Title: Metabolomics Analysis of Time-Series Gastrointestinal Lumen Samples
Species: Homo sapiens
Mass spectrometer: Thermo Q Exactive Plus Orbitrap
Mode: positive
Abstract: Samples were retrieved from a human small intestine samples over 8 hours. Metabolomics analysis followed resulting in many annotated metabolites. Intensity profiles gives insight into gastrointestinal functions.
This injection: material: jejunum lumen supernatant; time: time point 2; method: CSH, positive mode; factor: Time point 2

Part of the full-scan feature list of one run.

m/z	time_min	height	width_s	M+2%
336.327	3.37	4.8e5	3	-
358.309	3.37	2.2e5	2	-
459.417	3.37	1.5e5	2	-
391.316	3.37	1.0e5	5	-
381.385	3.37	9.5e4	2	-
478.845	3.37	8.0e4	2	-
466.381	3.37	7.5e4	7	-
628.197	3.37	2.1e5	2	-
180.103	3.37	1.4e5	11	-
252.047	3.38	1.7e5	5	-
246.244	3.38	8.6e4	8	-
141.139	3.39	1.1e5	14	-
121.029	3.39	1.1e5	6	-
140.998	3.40	8.8e4	4	-
196.160	3.40	1.6e5	3	-
213.228	3.40	1.4e5	8	-
196.221	3.40	9.5e4	22	-
198.238	3.40	8.4e4	13	-
214.030	3.41	4.0e5	4	-
158.020	3.41	1.0e5	5	-
214.071	3.42	2.6e5	18	-
214.113	3.42	1.6e5	11	-
214.124	3.42	1.1e5	5	-
198.958	3.42	9.0e4	4	-
183.195	3.42	8.9e4	3	-
354.896	3.42	8.1e4	11	-
343.333	3.43	1.8e5	15	-
173.079	3.43	1.1e5	7	-
217.106	3.43	1.4e5	11	-
524.845	3.43	9.4e4	3	-
614.410	3.43	8.9e4	10	-
214.953	3.43	8.5e4	2	-
211.194	3.43	8.4e4	8	-
196.222	3.43	8.3e4	3	-
140.997	3.43	7.6e4	4	-
534.874	3.44	1.2e5	14	-
315.211	3.44	1.1e5	5	-
214.117	3.44	9.3e4	7	-
125.987	3.44	9.1e4	15	-
530.862	3.44	8.5e4	5	-
701.621	3.45	2.5e5	2	-
214.068	3.45	1.4e5	3	-
220.052	3.45	1.2e5	33	-
304.262	3.45	1.0e5	3	-
198.136	3.45	8.6e4	6	-
225.197	3.46	1.2e5	6	-
488.874	3.46	1.2e5	5	-
297.263	3.46	1.0e5	5	-
659.484	3.46	8.3e4	2	-
420.886	3.46	2.5e5	30	-
424.898	3.46	1.8e5	31	-
459.417	3.46	1.5e5	2	-
256.228	3.46	1.0e5	2	-
258.151	3.46	9.1e4	5	-
359.328	3.46	7.4e4	4	-
301.196	3.47	1.5e5	4	-
230.141	3.47	1.1e5	2	-
410.858	3.47	1.1e5	5	-
360.325	3.47	9.5e4	2	-
498.903	3.47	9.1e4	13	-
128.954	3.47	9.0e4	2	-
302.306	3.47	8.5e4	2	-
214.036	3.48	4.4e5	3	-
214.958	3.48	1.6e5	10	-
549.243	3.49	1.4e5	3	-
186.222	3.49	1.3e5	3	-
449.339	3.50	4.6e5	9	-
481.255	3.50	4.0e5	3	-
261.150	3.50	3.2e5	2	-
214.109	3.50	2.9e5	10	-
209.082	3.50	2.6e5	2	-
191.071	3.50	1.6e5	1	-
471.226	3.50	1.5e5	2	-
200.883	3.50	1.5e5	2	-
214.113	3.50	1.3e5	4	-
543.226	3.50	1.2e5	3	-
819.519	3.51	3.6e5	2	-
454.294	3.51	3.0e5	3	-
123.099	3.51	1.5e5	3	-
685.219	3.51	7.8e4	3	-
458.349	3.52	2.0e5	2	-
304.175	3.52	1.9e5	2	-
123.102	3.52	7.7e4	3	-
626.351	3.52	1.6e5	6	-
472.438	3.54	4.7e5	2	-
458.422	3.54	4.4e5	2	-
125.108	3.54	3.2e5	73	-
431.239	3.54	1.3e5	6	-
488.874	3.55	1.5e5	13	-
421.294	3.55	1.0e5	3	-
461.448	3.55	2.8e5	2	-
138.128	3.55	1.7e5	3	-
196.180	3.55	1.5e5	10	-
237.077	3.55	1.1e5	5	-
460.271	3.55	1.1e5	5	-
122.097	3.55	9.8e4	3	-
284.911	3.55	8.5e4	9	-
217.098	3.55	8.4e4	8	-
186.055	3.55	7.5e4	7	-
447.432	3.56	3.7e5	2	-
405.385	3.56	3.3e5	2	-
142.997	3.56	2.4e5	46	-
658.444	3.56	1.7e5	3	-
751.607	3.56	8.1e4	8	-
540.891	3.57	1.6e5	13	-
214.112	3.57	1.6e5	3	-
466.887	3.57	1.5e5	10	-
275.278	3.57	9.1e4	4	-
395.315	3.58	2.6e5	3	-
785.590	3.58	8.0e4	3	-
198.177	3.59	3.0e5	24	-
478.179	3.59	1.7e5	2	-
121.029	3.59	1.2e5	2	-
214.119	3.59	9.9e4	5	-
398.899	3.59	1.4e5	5	-
124.087	3.59	1.1e5	4	-
140.998	3.59	9.9e4	12	-
159.027	3.61	1.3e5	10	-
214.061	3.62	1.0e5	9	-
530.862	3.62	8.5e4	11	-
434.019	3.62	8.5e4	11	-
152.948	3.63	8.4e4	2	-
276.200	3.63	8.2e4	2	-
456.858	3.63	8.1e4	6	-
608.879	3.64	1.1e5	8	-
524.845	3.64	9.8e4	6	-
196.181	3.65	1.6e5	11	-
214.064	3.65	1.4e5	9	-
414.870	3.65	1.2e5	6	-
410.858	3.65	1.0e5	3	-
158.036	3.65	9.3e4	6	-
304.177	3.65	8.0e4	5	-
260.152	3.65	7.9e4	14	-
144.139	3.65	7.6e4	5	-
356.911	3.65	2.6e5	30	-
449.324	3.65	2.3e5	2	-
381.299	3.65	1.2e5	8	-
478.845	3.65	8.5e4	7	-
140.998	3.66	9.5e4	5	-
302.142	3.66	9.1e4	8	-
214.030	3.67	3.9e5	3	-
602.862	3.67	7.7e4	8	-
157.084	3.67	7.5e4	8	-
472.904	3.68	1.7e5	13	-
217.106	3.68	1.3e5	12	-
144.983	3.68	1.2e5	10	-
252.047	3.68	1.2e5	11	-
297.291	3.68	1.1e5	15	-
430.427	3.69	3.1e5	2	-
407.351	3.69	4.2e5	3	-
346.882	3.69	1.6e5	6	-
598.850	3.69	8.6e4	4	-
225.210	3.70	1.7e5	14	-
173.079	3.70	1.3e5	5	-
227.207	3.70	7.3e4	2	-
312.327	3.71	1.4e5	3	-
239.225	3.71	1.2e5	7	-
431.240	3.71	1.0e5	2	-
138.092	3.72	9.9e4	2	-
198.134	3.72	9.5e4	3	-
136.105	3.72	7.6e4	4	-
196.160	3.72	1.6e5	8	-
166.098	3.72	8.2e4	5	-
225.197	3.73	1.4e5	3	-
315.211	3.73	1.1e5	3	-
481.255	3.73	1.1e5	6	-
215.106	3.73	1.0e5	3	-
334.236	3.73	1.0e5	6	-
209.202	3.73	9.3e4	6	-
281.268	3.73	8.6e4	6	-
576.419	3.74	3.0e5	2	-
534.373	3.74	2.8e5	2	-
590.435	3.74	2.5e5	3	-
376.299	3.74	2.3e5	5	-
489.315	3.75	3.0e5	2	-
481.286	3.75	2.4e5	2	-
336.252	3.75	2.2e5	4	-
140.069	3.75	2.0e5	3	-
196.180	3.75	1.6e5	20	-
359.328	3.75	1.3e5	3	-
294.244	3.75	1.0e5	4	-
372.320	3.75	1.0e5	5	-
130.162	3.75	9.0e4	5	-
425.448	3.75	3.0e5	3	-
439.463	3.75	2.8e5	3	-
350.255	3.75	2.6e5	6	-
396.396	3.75	2.1e5	2	-
702.215	3.75	1.8e5	3	-
532.393	3.75	1.7e5	2	-
321.316	3.75	1.6e5	2	-
341.318	3.75	1.5e5	8	-
298.275	3.75	1.4e5	4	-
122.097	3.75	1.3e5	12	-
439.353	3.75	1.1e5	4	-
704.215	3.75	1.1e5	5	-
187.127	3.75	9.8e4	8	-
172.134	3.75	9.1e4	4	-
291.244	3.75	8.8e4	6	-
158.965	3.76	3.0e5	44	-
180.103	3.76	1.6e5	20	-
